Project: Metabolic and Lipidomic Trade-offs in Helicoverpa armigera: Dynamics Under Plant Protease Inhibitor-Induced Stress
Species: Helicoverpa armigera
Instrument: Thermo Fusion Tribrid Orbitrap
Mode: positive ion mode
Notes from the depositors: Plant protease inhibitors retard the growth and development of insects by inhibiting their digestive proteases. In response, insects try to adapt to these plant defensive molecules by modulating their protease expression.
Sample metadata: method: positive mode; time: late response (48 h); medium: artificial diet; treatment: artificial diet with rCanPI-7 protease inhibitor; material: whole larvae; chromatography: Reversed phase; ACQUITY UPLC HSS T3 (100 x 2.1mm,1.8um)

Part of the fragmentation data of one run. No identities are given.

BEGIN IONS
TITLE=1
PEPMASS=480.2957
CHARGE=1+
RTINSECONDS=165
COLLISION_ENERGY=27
81.0695 30
95.0851 34
96.0884 21
97.1007 20
109.1006 26
308.2937 104
337.2714 298
338.2747 212
339.2775 999
END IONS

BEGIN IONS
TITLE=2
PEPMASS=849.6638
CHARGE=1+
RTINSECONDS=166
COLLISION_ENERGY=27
104.1064 142
184.0720 999
502.3259 83
520.3360 281
END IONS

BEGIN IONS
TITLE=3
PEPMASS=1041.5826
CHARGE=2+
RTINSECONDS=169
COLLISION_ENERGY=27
86.0959 46
104.1064 289
146.9808 112
184.0720 592
185.0755 88
483.2447 560
484.2487 42
520.3362 183
521.3394 224
522.2515 83
522.3419 140
542.3179 999
543.3214 71
1041.5737 33
END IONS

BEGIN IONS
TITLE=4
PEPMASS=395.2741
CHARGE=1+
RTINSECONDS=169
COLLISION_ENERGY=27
227.1987 16
228.2021 32
395.2738 999
END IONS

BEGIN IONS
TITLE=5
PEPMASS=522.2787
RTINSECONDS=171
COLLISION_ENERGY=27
86.0960 29
104.1064 177
105.1097 56
184.0722 999
185.0756 405
186.0764 278
337.2713 56
461.2008 20
504.3320 71
END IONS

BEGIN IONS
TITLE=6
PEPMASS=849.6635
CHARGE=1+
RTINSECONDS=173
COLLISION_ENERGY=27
86.0959 35
104.1064 152
146.9807 61
184.0720 999
185.0755 44
459.2449 64
460.2494 55
483.2453 29
502.3245 66
518.3173 66
519.3231 52
520.3359 260
END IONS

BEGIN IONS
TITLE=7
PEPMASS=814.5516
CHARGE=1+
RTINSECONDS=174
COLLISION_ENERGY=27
86.0960 78
146.9809 355
313.2716 175
459.2452 999
518.3183 908
END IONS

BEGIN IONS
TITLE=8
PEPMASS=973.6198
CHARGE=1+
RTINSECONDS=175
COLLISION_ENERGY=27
86.0960 21
184.0721 999
478.3262 39
496.3364 153
END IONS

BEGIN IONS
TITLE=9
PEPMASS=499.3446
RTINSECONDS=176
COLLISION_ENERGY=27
86.0960 28
184.0721 999
185.0756 550
186.0764 667
187.0798 168
481.3344 34
499.3453 28
END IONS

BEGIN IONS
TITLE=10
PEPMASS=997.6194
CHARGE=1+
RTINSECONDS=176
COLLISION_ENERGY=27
86.0960 39
104.1064 147
146.9809 46
184.0721 999
459.2446 56
460.2485 54
461.2522 27
502.3246 48
518.3168 47
519.3211 63
520.3361 309
END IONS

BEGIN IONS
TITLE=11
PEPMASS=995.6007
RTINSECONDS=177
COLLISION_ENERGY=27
86.0960 88
104.1062 40
146.9808 391
148.8428 29
184.0720 156
185.0754 39
313.2710 175
459.2450 989
460.2484 24
483.2441 57
518.3181 999
542.3183 38
END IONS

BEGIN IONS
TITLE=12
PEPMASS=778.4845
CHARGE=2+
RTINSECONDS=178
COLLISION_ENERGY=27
86.0959 78
104.1064 163
146.9808 365
173.4993 106
313.2714 110
337.2709 40
459.2450 704
460.2480 150
483.2449 413
484.2489 88
518.3181 999
519.3210 256
542.3179 428
543.3208 115
END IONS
